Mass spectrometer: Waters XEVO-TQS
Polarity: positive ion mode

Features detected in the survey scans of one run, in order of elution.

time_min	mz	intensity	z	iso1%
0.39	61.124	1.1e7	-	-
0.39	58.563	1.1e7	-	-
0.39	60.676	8.2e6	-	-
0.39	60.548	7.4e6	-	-
0.39	74.254	2.5e6	-	-
0.39	117.419	2.4e6	-	-
0.39	134.967	2.0e6	-	-
0.39	74.126	1.9e6	-	-
0.39	161.735	1.4e6	-	-
0.42	60.036	7.8e7	-	-
0.42	60.100	7.8e7	-	-
0.42	59.908	7.7e7	-	-
0.42	59.972	7.6e7	-	-
0.42	59.779	7.3e7	-	-
0.42	59.844	7.1e7	-	-
0.42	59.715	7.0e7	-	-
0.42	60.164	6.8e7	-	-
0.42	60.228	6.5e7	-	-
0.42	60.292	5.9e7	-	-
0.42	59.651	5.7e7	-	-
0.42	59.587	4.8e7	-	-
0.42	60.356	4.8e7	-	-
0.42	59.523	3.5e7	-	-
0.42	59.331	2.1e7	-	-
0.42	59.267	2.0e7	-	-
0.42	59.459	2.0e7	-	-
0.42	59.395	1.9e7	-	-
0.42	60.420	1.8e7	-	-
0.42	58.883	1.8e7	-	-
0.42	58.947	1.7e7	-	-
0.42	58.819	1.5e7	-	-
0.42	58.627	1.2e7	-	-
0.42	60.996	1.0e7	-	-
0.42	60.804	9.8e6	-	-
0.42	60.740	9.5e6	-	-
0.42	61.060	9.0e6	-	-
0.42	60.932	9.0e6	-	-
0.42	61.253	8.8e6	-	-
0.42	61.317	8.8e6	-	-
0.42	61.188	8.7e6	-	-
0.42	158.341	8.4e6	-	-
0.42	60.612	7.1e6	-	-
0.42	175.952	4.9e6	-	-
0.42	176.080	4.8e6	-	-
0.42	176.016	4.6e6	-	-
0.42	176.208	4.5e6	-	-
0.42	176.336	4.2e6	-	-
0.42	176.272	4.1e6	-	-
0.42	61.381	4.0e6	-	-
0.42	176.400	3.8e6	-	-
0.42	219.177	3.5e6	-	-
0.42	217.833	3.1e6	-	-
0.42	175.888	3.1e6	-	-
0.42	175.696	3.0e6	-	-
0.42	176.464	2.8e6	-	-
0.42	174.927	2.7e6	-	-
0.42	56.129	2.6e6	-	-
0.42	195.228	2.5e6	-	-
0.42	195.356	2.5e6	-	-
0.42	195.292	2.3e6	-	-
0.42	118.188	2.0e6	-	-
0.42	171.213	1.9e6	-	-
0.42	219.434	1.9e6	-	-
0.42	129.459	1.8e6	-	-
0.42	56.193	1.8e6	-	-
0.42	195.420	1.8e6	-	-
0.42	174.415	1.7e6	-	-
0.42	170.893	1.7e6	-	-
0.42	159.302	1.6e6	-	-
0.42	218.409	1.5e6	-	-
0.42	87.319	1.3e6	-	-
0.46	179.218	8.4e6	-	-
0.46	175.632	4.0e6	-	-
0.46	217.769	2.9e6	-	-
0.46	174.543	2.6e6	-	-
0.46	173.775	2.4e6	-	-
0.46	214.631	2.4e6	-	-
0.46	216.872	1.9e6	-	-
0.46	127.666	1.7e6	-	-
0.46	158.918	1.6e6	-	-
0.46	118.252	1.5e6	-	-
0.46	158.726	1.5e6	-	-
0.46	73.934	1.4e6	-	-
0.49	214.567	2.8e6	-	-
0.49	155.972	2.6e6	-	-
0.49	218.985	1.8e6	-	-
0.49	156.292	1.6e6	-	-
0.49	214.503	1.4e6	-	-
0.53	139.962	9.6e6	-	-
0.53	140.154	8.2e6	-	-
0.53	140.218	7.8e6	-	-
0.53	139.770	7.4e6	-	-
0.53	139.642	5.6e6	-	-
0.53	139.577	4.7e6	-	-
0.53	158.661	2.7e6	-	-
0.53	158.790	2.2e6	-	-
0.53	155.459	1.4e6	-	-
0.56	140.026	8.0e6	-	-
0.56	139.706	7.0e6	-	-
0.56	139.513	6.1e6	-	-
0.56	155.908	2.7e6	-	-
0.56	219.049	2.2e6	-	-
0.56	156.164	2.1e6	-	-
0.56	156.036	2.1e6	-	-
0.56	162.184	1.9e6	-	-
0.59	139.898	8.0e6	-	-
0.59	140.090	6.7e6	-	-
0.59	227.502	1.8e6	-	-
0.63	199.838	6.0e6	-	-
0.63	200.479	4.0e6	-	-
0.63	140.410	2.5e6	-	-
0.63	218.665	2.1e6	-	-
0.63	158.597	2.0e6	-	-
0.66	181.587	2.9e6	-	-
0.66	218.153	2.5e6	-	-
0.66	195.996	1.3e6	-	-
0.70	59.331	2.0e7	-	-
0.70	59.395	1.8e7	-	-
0.70	58.819	1.7e7	-	-
0.70	59.011	1.6e7	-	-
0.70	58.691	1.4e7	-	-
0.70	61.124	9.0e6	-	-
0.70	150.272	3.4e6	-	-
0.70	161.863	2.2e6	-	-
0.70	159.238	2.0e6	-	-
0.70	118.124	1.9e6	-	-
0.70	216.744	1.8e6	-	-
0.70	182.100	1.7e6	-	-
0.70	175.440	1.6e6	-	-
0.70	135.159	1.5e6	-	-
0.70	180.371	1.3e6	-	-
0.73	59.587	4.8e7	-	-
0.73	59.075	2.4e7	-	-
0.73	59.459	2.3e7	-	-
0.73	60.420	2.0e7	-	-
0.73	59.139	1.9e7	-	-
0.73	58.883	1.8e7	-	-
0.73	59.203	1.7e7	-	-
0.73	58.947	1.6e7	-	-
0.73	59.267	1.6e7	-	-
0.73	202.272	9.8e6	-	-
0.73	58.563	9.6e6	-	-
0.73	58.434	4.8e6	-	-
0.73	158.405	4.7e6	-	-
0.73	176.016	4.4e6	-	-
0.73	175.952	4.2e6	-	-
0.73	176.208	3.9e6	-	-
0.73	175.632	3.8e6	-	-
0.73	176.464	3.8e6	-	-
0.73	175.760	3.4e6	-	-
0.73	58.370	3.3e6	-	-
0.73	162.056	2.7e6	-	-
0.73	217.640	2.4e6	-	-
0.73	218.281	2.3e6	-	-
0.73	174.351	2.2e6	-	-
0.73	195.420	2.0e6	-	-
0.73	171.277	2.0e6	-	-
0.73	149.888	1.9e6	-	-
0.73	56.065	1.8e6	-	-
0.73	144.637	1.7e6	-	-
0.73	196.188	1.7e6	-	-
0.73	204.897	1.4e6	-	-
0.73	195.612	1.3e6	-	-
0.73	279.626	1.3e6	-	-
0.73	191.257	1.2e6	-	-
0.76	60.036	7.3e7	-	-
0.76	59.972	7.3e7	-	-
0.76	59.844	7.1e7	-	-
0.76	60.100	6.8e7	-	-
0.76	59.908	6.7e7	-	-
0.76	60.164	6.6e7	-	-
0.76	59.779	6.4e7	-	-
0.76	59.715	6.0e7	-	-
0.76	60.228	5.7e7	-	-
0.76	59.651	5.6e7	-	-
0.76	60.292	5.4e7	-	-
0.76	60.356	4.3e7	-	-
0.76	59.523	3.2e7	-	-
0.76	58.755	1.4e7	-	-
0.76	60.868	9.9e6	-	-
0.76	60.804	9.5e6	-	-
0.76	61.060	9.5e6	-	-
0.76	60.740	7.9e6	-	-
0.76	60.548	7.7e6	-	-
0.76	61.317	7.4e6	-	-
0.76	61.381	3.7e6	-	-
0.76	218.089	3.6e6	-	-
0.76	194.907	2.8e6	-	-
0.76	217.705	2.7e6	-	-
0.76	175.696	2.6e6	-	-
0.76	195.035	2.5e6	-	-
0.76	219.113	2.4e6	-	-
0.76	217.769	2.2e6	-	-
0.76	178.193	2.1e6	-	-
0.76	56.129	2.1e6	-	-
0.76	189.080	2.1e6	-	-
0.76	162.312	1.8e6	-	-
0.76	55.809	1.7e6	-	-
0.76	218.537	1.6e6	-	-
0.76	177.681	1.4e6	-	-
